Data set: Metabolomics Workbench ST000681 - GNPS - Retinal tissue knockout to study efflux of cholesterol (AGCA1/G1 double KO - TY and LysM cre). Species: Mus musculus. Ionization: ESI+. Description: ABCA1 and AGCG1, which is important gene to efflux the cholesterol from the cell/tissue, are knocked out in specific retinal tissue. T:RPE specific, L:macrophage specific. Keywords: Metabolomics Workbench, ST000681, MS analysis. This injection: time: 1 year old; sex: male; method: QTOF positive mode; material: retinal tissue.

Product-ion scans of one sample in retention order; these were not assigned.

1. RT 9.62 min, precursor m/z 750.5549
750.552 1000 / 699.488 967 / 301.140 545 / 579.533 297 / 601.518 246 / 699.608 133 / 579.298 104 / 88.113 86 / 699.684 85 / 664.626 28 / 380.277 17 / 697.262 13 / 709.396 11 / 701.677 10

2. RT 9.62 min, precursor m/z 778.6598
750.558 1000 / 778.660 868 / 743.615 748 / 699.495 459 / 761.634 219 / 491.340 193 / 579.538 176 / 301.142 158 / 601.520 129 / 271.049 87 / 750.642 75 / 239.060 55 / 579.287 53 / 255.054 49 / 750.759 48 / 699.605 45 / 479.306 40 / 750.697 39 / 699.663 34 / 507.331 33 / 507.448 28 / 699.555 25 / 733.720 24 / 731.602 22 / 609.523 21 / 731.573 19 / 699.691 17 / 243.014 17 / 227.021 17 / 637.546 17 / 761.737 16 / 387.290 16 / 715.700 14 / 289.057 14 / 664.667 13 / 116.144 13

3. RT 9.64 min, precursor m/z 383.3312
149.024 1000 / 383.330 979 / 151.028 855 / 150.026 611 / 301.141 607 / 281.163 122 / 207.091 106 / 206.086 32 / 191.070 30 / 365.326 20 / 103.130 17 / 281.237 16 / 247.241 15 / 122.031 15 / 205.085 15 / 95.088 14 / 59.062 14 / 193.067 13 / 71.084 12 / 281.224 12 / 157.104 12 / 107.046 12 / 88.114 11 / 211.088 11 / 154.919 11 / 131.086 11 / 104.993 10

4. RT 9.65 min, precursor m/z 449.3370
59.064 1000 / 149.023 521 / 449.339 266 / 391.284 239 / 167.033 65 / 279.160 58 / 395.271 37 / 412.293 34 / 301.142 17 / 383.334 17 / 412.240 10 / 171.150 10

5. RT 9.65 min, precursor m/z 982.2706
760.581 1000 / 734.567 564 / 184.073 383 / 449.340 90 / 391.285 62 / 760.748 37 / 760.691 24 / 734.448 21 / 734.712 16 / 699.703 15 / 760.457 15 / 412.292 15 / 742.745 14 / 279.158 13

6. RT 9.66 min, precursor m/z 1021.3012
760.585 1000 / 734.571 651 / 982.278 213 / 184.073 186 / 982.784 157 / 1021.307 114 / 449.335 77 / 982.240 62 / 760.706 49 / 760.471 38 / 391.281 35 / 982.630 35 / 431.086 27 / 760.763 26 / 449.359 26 / 59.064 24 / 351.244 24 / 429.086 22 / 982.535 22 / 760.438 20 / 505.113 17 / 355.070 17 / 449.253 15 / 760.739 14 / 982.716 14 / 734.740 10 / 357.073 10

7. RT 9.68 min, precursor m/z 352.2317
74.098 1000 / 88.113 23 / 59.062 18 / 59.051 15 / 87.046 12 / 149.025 12 / 101.062 11

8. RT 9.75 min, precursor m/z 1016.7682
966.750 1000 / 783.610 304 / 1016.762 276 / 621.485 166 / 840.710 110 / 841.152 88 / 623.498 78 / 413.265 58 / 695.502 46 / 655.554 38 / 840.589 32 / 840.634 32 / 671.496 31 / 966.883 27 / 840.555 23 / 966.564 19 / 311.238 16 / 966.955 15 / 949.733 15 / 495.438 13 / 840.804 13 / 309.220 11 / 600.500 11 / 783.757 10

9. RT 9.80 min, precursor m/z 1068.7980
1068.801 1000 / 1018.783 178 / 723.534 151 / 695.503 53 / 1051.775 27 / 673.519 19 / 385.274 11 / 311.238 7

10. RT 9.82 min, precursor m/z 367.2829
88.113 1000 / 89.117 367 / 149.023 74 / 338.344 36 / 338.214 20 / 338.235 13 / 322.311 13

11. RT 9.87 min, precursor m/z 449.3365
59.063 1000 / 449.336 546 / 412.291 121 / 274.273 111 / 395.264 82 / 371.163 15 / 412.238 15 / 175.134 13

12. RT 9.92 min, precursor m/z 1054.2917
968.773 1000 / 623.505 872 / 695.497 196 / 1054.295 111 / 951.747 79 / 313.276 35 / 311.239 27 / 293.229 19 / 886.690 13 / 625.527 12 / 355.071 12 / 385.277 10

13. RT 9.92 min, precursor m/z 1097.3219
968.770 1000 / 623.501 668 / 1054.299 303 / 1097.324 114 / 695.503 105 / 1054.809 95 / 951.749 71 / 355.069 34 / 503.112 24 / 886.684 22 / 1037.276 18 / 299.065 16 / 429.094 14 / 239.096 13 / 1054.621 12 / 1054.686 12 / 1054.462 12

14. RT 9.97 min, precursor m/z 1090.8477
989.702 1000 / 973.728 229 / 989.842 23 / 478.293 22 / 682.484 13 / 694.491 11

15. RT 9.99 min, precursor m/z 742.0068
742.008 1000 / 577.851 246 / 659.931 109 / 627.536 28 / 725.522 9 / 576.844 9 / 706.681 5

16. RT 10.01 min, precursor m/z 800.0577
742.006 1000 / 577.853 206 / 800.062 192 / 659.932 113 / 741.723 45 / 742.549 40 / 627.535 29 / 59.064 16 / 741.781 12

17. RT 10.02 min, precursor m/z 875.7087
875.710 1000 / 768.704 752 / 495.439 317 / 523.474 245 / 551.507 138 / 768.552 89 / 467.408 64 / 627.538 58 / 509.455 39 / 579.531 27 / 151.074 10 / 619.475 10 / 817.655 10 / 788.456 9

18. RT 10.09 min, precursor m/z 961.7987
920.773 1000 / 961.809 440 / 575.505 199 / 647.507 58 / 903.743 53 / 599.505 49 / 623.502 47 / 944.803 28 / 901.733 24 / 577.521 13

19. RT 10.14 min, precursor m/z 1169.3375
1128.312 1000 / 1169.353 462 / 825.692 406 / 1128.864 135 / 891.253 127 / 429.089 62 / 1128.692 59 / 355.074 45 / 820.739 39 / 503.107 22 / 890.251 18 / 299.062 14 / 59.064 13 / 1111.305 13 / 239.097 11 / 1128.760 11 / 1111.265 10 / 373.082 10

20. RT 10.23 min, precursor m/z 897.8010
552.507 1000 / 551.504 666 / 624.507 509 / 880.748 211 / 623.505 208 / 311.238 70 / 313.274 49 / 312.241 41 / 894.915 36 / 293.228 35 / 314.277 27 / 239.237 26 / 294.230 20

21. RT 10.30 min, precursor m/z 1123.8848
972.801 1000 / 1123.887 402 / 627.536 129 / 651.534 96 / 1062.837 51 / 671.500 40 / 955.774 29 / 963.825 21 / 1091.861 20 / 341.307 16 / 865.575 15 / 943.739 12 / 963.788 11 / 822.758 10

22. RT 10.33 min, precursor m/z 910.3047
898.786 1000 / 910.301 395 / 577.517 244 / 625.517 150 / 881.754 69 / 551.504 63 / 599.503 56 / 606.846 54 / 565.515 53 / 607.854 53 / 609.868 46 / 608.861 45 / 605.840 44 / 610.873 35 / 611.878 22 / 313.272 21 / 898.714 20 / 579.538 17 / 863.761 17 / 287.240 13 / 848.766 13 / 612.885 13 / 339.289 12 / 597.489 11 / 637.519 10

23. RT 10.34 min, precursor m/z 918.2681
613.890 1000 / 614.898 377 / 612.884 372 / 615.895 97 / 615.523 81 / 915.423 61 / 611.930 60 / 615.702 33 / 615.329 30 / 910.306 16 / 898.791 14

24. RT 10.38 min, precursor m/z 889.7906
874.787 1000 / 601.518 475 / 575.503 370 / 577.518 351 / 551.501 69 / 857.759 62 / 603.535 47 / 889.792 45 / 573.490 16 / 839.742 13 / 313.274 10

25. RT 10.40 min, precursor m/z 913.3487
609.865 1000 / 608.859 871 / 610.870 821 / 611.877 584 / 900.801 523 / 612.883 363 / 601.518 213 / 613.889 175 / 603.534 147 / 879.742 118 / 607.850 99 / 883.768 59 / 910.397 40 / 599.504 36 / 627.532 33 / 577.521 30 / 614.893 23

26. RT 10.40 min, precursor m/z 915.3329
915.330 1000 / 610.871 645 / 611.877 617 / 612.883 443 / 613.890 211 / 609.867 158 / 913.323 106 / 608.861 63 / 614.894 34 / 912.413 26 / 607.850 7

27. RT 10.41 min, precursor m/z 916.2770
611.877 1000 / 612.883 864 / 613.890 451 / 610.873 238 / 614.895 74 / 913.414 34 / 609.869 22

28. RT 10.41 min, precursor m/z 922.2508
611.879 1000 / 612.886 977 / 613.892 486 / 916.338 312 / 616.899 123 / 919.360 121 / 610.874 120 / 614.894 110 / 615.894 101 / 633.858 98 / 617.902 97 / 634.868 66

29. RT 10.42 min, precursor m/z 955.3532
923.309 1000 / 955.351 612 / 936.258 225 / 951.817 179 / 59.064 64 / 951.310 32 / 951.353 19 / 634.871 18 / 606.543 16 / 934.800 11 / 936.566 11 / 630.553 10

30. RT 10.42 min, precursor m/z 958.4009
923.309 1000 / 955.351 913 / 955.769 446 / 59.064 244 / 936.262 187 / 951.817 136 / 951.329 63

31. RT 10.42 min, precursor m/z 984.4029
958.372 1000 / 923.308 191 / 955.346 185 / 984.392 109 / 955.776 72 / 936.264 37 / 951.813 20 / 958.816 11 / 88.114 11

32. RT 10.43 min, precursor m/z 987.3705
958.370 1000 / 923.306 205 / 955.353 166 / 984.402 113 / 88.114 73 / 955.762 68 / 984.273 29 / 984.315 18 / 984.811 17 / 958.795 14 / 936.284 14 / 929.756 12 / 936.255 12 / 951.357 11

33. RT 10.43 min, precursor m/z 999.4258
958.371 1000 / 987.414 688 / 923.310 191 / 987.727 93 / 955.343 78 / 955.770 72 / 984.407 63 / 955.383 60 / 929.747 59 / 984.366 38 / 987.675 32 / 984.287 22 / 984.788 22 / 951.809 21 / 936.279 20 / 936.245 17 / 958.762 14 / 102.131 14 / 611.875 13 / 984.478 13 / 929.793 13 / 951.766 12 / 987.837 11 / 984.250 11

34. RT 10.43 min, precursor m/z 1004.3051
958.369 1000 / 987.412 659 / 1004.299 277 / 923.310 188 / 999.286 184 / 922.292 139 / 955.349 126 / 987.723 101 / 999.427 76 / 929.752 64 / 984.409 55 / 999.901 54 / 955.770 44 / 936.269 38 / 613.887 36 / 924.325 32 / 984.356 31 / 955.802 29 / 984.259 27 / 917.251 27 / 984.378 24 / 999.631 22 / 999.801 20 / 984.980 20 / 999.228 20 / 999.372 17 / 987.623 15 / 987.781 15 / 921.293 14 / 958.770 14 / 984.300 14 / 612.903 10 / 610.866 10

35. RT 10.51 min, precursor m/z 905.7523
905.755 1000 / 577.520 247 / 850.786 153 / 551.504 138 / 549.487 13 / 579.534 12 / 649.515 8 / 902.867 7 / 621.483 7 / 601.512 5

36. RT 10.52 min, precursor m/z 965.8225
950.816 1000 / 605.545 325 / 905.755 86 / 649.518 64 / 651.531 54 / 933.789 49 / 677.558 14 / 883.769 12 / 311.238 11 / 623.500 11

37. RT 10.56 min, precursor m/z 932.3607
855.742 1000 / 865.788 510 / 932.366 86 / 929.805 29 / 647.500 26

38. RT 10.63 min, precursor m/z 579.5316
301.142 1000 / 413.268 475 / 579.536 131

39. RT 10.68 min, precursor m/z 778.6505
413.267 1000 / 301.141 301 / 691.418 273 / 778.659 154 / 743.626 152 / 449.339 118 / 491.337 54 / 761.635 48 / 761.775 36 / 271.048 27 / 691.702 22 / 691.612 17 / 637.534 17 / 387.291 16 / 691.554 16 / 116.144 15 / 507.336 14 / 255.050 11 / 637.568 11 / 743.795 11

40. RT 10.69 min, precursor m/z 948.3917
838.790 1000 / 838.621 404 / 948.397 301 / 551.505 250 / 413.267 213 / 653.544 193 / 565.523 181 / 838.540 181 / 778.649 171 / 743.622 150 / 579.533 147 / 778.557 86 / 691.433 79 / 761.634 72 / 778.786 71 / 537.485 65 / 778.684 64 / 773.539 61 / 612.886 52 / 644.964 49 / 643.940 48 / 491.330 43 / 756.561 41 / 691.401 40 / 761.508 39 / 761.766 35 / 779.536 33 / 778.823 27 / 773.567 27 / 838.692 24 / 779.502 24 / 491.352 24 / 613.911 23 / 691.687 22 / 809.564 21 / 761.483 20
